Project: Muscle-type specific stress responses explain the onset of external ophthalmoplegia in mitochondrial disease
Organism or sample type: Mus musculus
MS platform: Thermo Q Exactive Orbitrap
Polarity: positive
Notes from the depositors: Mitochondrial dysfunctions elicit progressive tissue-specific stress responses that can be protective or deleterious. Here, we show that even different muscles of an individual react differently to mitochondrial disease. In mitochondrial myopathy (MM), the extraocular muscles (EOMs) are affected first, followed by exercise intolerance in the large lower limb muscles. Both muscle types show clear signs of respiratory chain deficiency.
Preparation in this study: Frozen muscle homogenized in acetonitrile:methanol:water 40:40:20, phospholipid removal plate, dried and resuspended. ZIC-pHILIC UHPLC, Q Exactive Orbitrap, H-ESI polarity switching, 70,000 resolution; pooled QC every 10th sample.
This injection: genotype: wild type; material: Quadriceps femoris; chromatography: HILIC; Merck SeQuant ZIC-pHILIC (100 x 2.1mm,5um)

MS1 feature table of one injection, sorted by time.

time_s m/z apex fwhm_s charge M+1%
939 386.207 6.3e5 14 1 16
939 130.098 4.2e5 17 1 7
939 220.112 1.5e5 14 - -
941 175.129 2.2e5 14 - -
942 203.223 2.3e5 12 1 14
943 219.109 1.8e6 14 - -
943 349.231 2.8e5 11 1 13
943 197.101 2.3e5 15 - -
947 123.040 1.3e6 107 - -
947 176.116 1.1e6 15 1 7
947 175.111 5.5e5 17 - -
947 257.153 5.5e5 392 - -
947 139.018 4.0e5 57 - -
947 164.067 3.9e5 419 - -
947 70.065 3.6e5 19 - -
947 238.115 3.4e5 17 - -
947 175.125 3.2e5 15 - -
947 300.646 3.0e5 13 2 23
947 175.109 2.5e5 18 - -
947 291.640 2.3e5 5 - -
947 125.038 2.1e5 329 - -
947 175.180 1.7e5 11 - -
947 228.232 1.6e5 18 - -
947 295.065 1.5e5 14 - -
947 212.085 1.4e5 28 - -
947 235.098 1.4e5 14 - -
949 61.040 1.2e6 21 - -
949 59.061 1.2e6 12 - -
949 104.071 1.1e6 19 - -
955 83.060 1.5e6 11 - -
956 104.071 1.8e6 11 - -
962 137.046 4.1e5 11 - -
968 300.984 2.1e5 98 - -
968 255.098 1.7e5 31 1 12
968 259.957 1.6e5 38 - -
968 212.085 1.5e5 51 - -
969 112.087 2.5e6 10 - -
969 83.060 2.0e6 10 - -
969 104.071 1.9e6 8 - -
969 59.061 1.5e6 53 - -
969 203.007 9.7e5 39 1 12
969 90.055 7.8e5 48 - -
969 137.046 4.9e5 8 - -
969 139.123 4.2e5 50 - -
969 218.984 2.9e5 38 - -
969 189.135 2.2e5 11 - -
969 60.045 2.1e5 16 - -
969 176.962 1.8e5 37 - -
969 193.134 1.7e5 32 - -
969 124.041 1.5e5 25 - -
969 212.104 1.3e5 10 - -
975 104.071 2.0e6 8 - -
975 100.112 1.7e5 48 - -
979 123.055 1.5e6 76 - -
979 72.081 4.9e5 119 - -
979 137.046 4.4e5 54 - -
979 147.113 3.0e5 42 - -
979 86.096 2.7e5 39 - -
988 212.087 1.6e5 17 - -
989 118.086 2.4e6 6 - -
989 104.071 1.2e6 7 - -
989 137.071 2.9e5 6 - -
995 114.066 2.7e6 6 - -
995 118.086 2.6e6 28 - -
995 104.071 1.5e6 26 - -
995 112.087 1.2e6 41 - -
1001 114.066 2.9e6 13 - -
1001 136.022 4.0e5 37 - -
1006 137.071 1.6e6 16 1 8
1011 90.055 5.3e5 17 - -
1022 114.066 2.4e6 11 - -
1028 83.060 1.1e6 16 - -
1031 114.066 2.8e6 26 - -
1031 104.071 1.5e6 14 - -
1031 82.053 2.2e5 99 - -
1042 104.071 1.2e6 11 - -
1053 104.071 1.5e6 5 - -
1053 123.040 1.1e6 14 - -
1053 83.060 1.0e6 14 - -
1053 139.123 4.7e5 16 - -
1053 137.046 4.0e5 110 - -
1056 61.040 1.3e6 35 - -
1056 112.087 4.9e5 5 - -
1066 112.087 5.6e5 50 - -
1067 83.060 9.3e5 18 - -
1067 123.040 8.9e5 4 - -
1070 141.051 2.7e5 322 - -
1075 118.086 3.0e6 62 - -
1075 123.055 1.3e6 66 - -
1079 104.071 1.5e6 25 - -
1081 123.055 1.3e6 20 - -
1081 69.045 2.6e5 31 - -
1094 104.071 1.7e6 20 - -
1094 59.061 1.5e6 44 - -
1094 139.123 4.8e5 34 - -
1101 118.086 2.9e6 26 - -
1101 69.045 2.7e5 25 - -
1106 104.071 1.6e6 6 - -
1107 61.040 1.5e6 23 - -
1107 83.060 1.1e6 44 - -
1107 90.055 6.6e5 191 - -
1107 88.076 4.9e5 191 1 6
1109 59.061 1.7e6 16 - -
1114 104.071 1.2e6 11 - -
1121 61.040 1.3e6 23 - -
1124 88.087 2.2e5 30 - -
1125 114.066 2.8e6 23 - -
1125 118.086 2.4e6 23 - -
1125 104.071 1.2e6 14 - -
1138 118.086 2.7e6 13 - -
1138 104.071 1.5e6 11 - -
1138 61.040 1.3e6 22 - -
1138 83.060 8.1e5 11 - -
1138 143.040 6.8e5 143 - -
1138 119.040 4.7e5 85 - -
1140 137.046 2.6e5 5 - -
1142 160.076 1.9e5 56 - -
1142 124.041 1.7e5 24 - -
1142 212.106 1.6e5 34 - -
1144 69.045 2.6e5 35 - -
1151 59.061 1.2e6 32 - -
1152 199.990 2.4e5 19 - -
1152 193.134 2.3e5 11 1 10
1152 212.084 1.8e5 7 - -
1157 61.040 1.4e6 31 - -
1158 118.086 2.5e6 18 - -
1158 123.040 1.2e6 171 - -
1158 143.040 7.8e5 68 - -
1158 136.022 4.7e5 169 - -
1158 137.046 2.8e5 18 - -
1161 97.991 2.2e5 330 - -
1173 137.046 3.3e5 89 - -
1173 195.088 2.9e5 28 - -
1173 197.017 1.7e5 156 - -
1173 175.990 1.5e5 222 - -
1173 215.094 1.4e5 147 - -
1174 123.055 1.5e6 128 - -
1174 139.123 5.7e5 115 - -
1174 139.018 4.1e5 251 - -
1174 212.106 1.7e5 28 - -
1175 83.060 8.5e5 20 - -
1176 104.071 1.2e6 7 - -
1180 214.090 1.7e6 281 - -
1180 284.197 6.7e5 275 - -
1180 166.046 1.6e5 131 1 11
1180 212.085 1.6e5 46 - -
1180 212.087 1.4e5 11 - -
1185 104.071 1.5e6 7 - -
1185 61.040 1.4e6 37 - -
1185 59.061 1.2e6 16 - -
1185 83.060 8.9e5 30 - -
1193 104.071 1.7e6 6 - -
1194 119.040 7.1e5 74 - -
1200 104.071 1.1e6 7 - -
1200 136.022 3.8e5 10 - -
1202 124.041 1.4e5 13 - -
1203 59.061 2.3e6 13 - -
1206 104.071 1.2e6 10 - -
1210 136.022 3.5e5 5 - -
1210 198.001 1.9e5 23 - -
1210 193.134 1.7e5 23 - -
1224 139.123 4.9e5 42 1 10
1224 136.022 3.5e5 71 - -
1228 61.040 1.4e6 60 - -
1233 327.008 3.6e5 18 1 12
1234 149.023 5.0e5 16 1 9
1235 69.045 3.1e5 136 - -
1235 115.123 2.8e5 28 - -
1235 111.092 2.0e5 24 - -
1236 177.055 1.4e5 16 - -
1237 203.223 1.9e5 17 - -
1239 279.159 4.5e5 16 - -
1239 371.316 1.9e5 22 1 24
1239 142.948 1.9e5 29 - -
1240 83.060 1.5e6 17 - -
1240 228.232 1.8e5 20 1 16
1240 164.930 1.8e5 25 - -
1241 391.284 2.0e5 19 1 29
1241 419.316 1.6e5 23 1 33
1241 516.426 1.6e5 13 - -
1242 113.107 3.1e5 26 - -
1242 544.457 1.8e5 10 1 28
1242 680.480 1.4e5 10 1 41
1252 83.060 2.7e6 6 - -
1253 82.053 8.6e5 11 - -
1253 88.076 5.5e5 152 - -
1253 181.170 1.4e5 10 - -
1260 82.053 1.0e6 11 - -
1260 104.071 9.0e5 19 - -
1270 114.066 2.6e6 12 - -
1270 82.053 1.0e6 7 - -
1271 202.180 9.0e5 49 1 11
1272 227.064 1.9e5 17 1 17
1273 83.060 2.8e6 6 - -
1276 82.053 1.3e6 6 - -
1276 104.071 1.1e6 27 - -
1289 139.988 1.5e5 58 - -
1294 104.071 9.8e5 10 - -
1294 193.002 1.6e5 62 - -
1295 82.053 1.6e6 13 - -
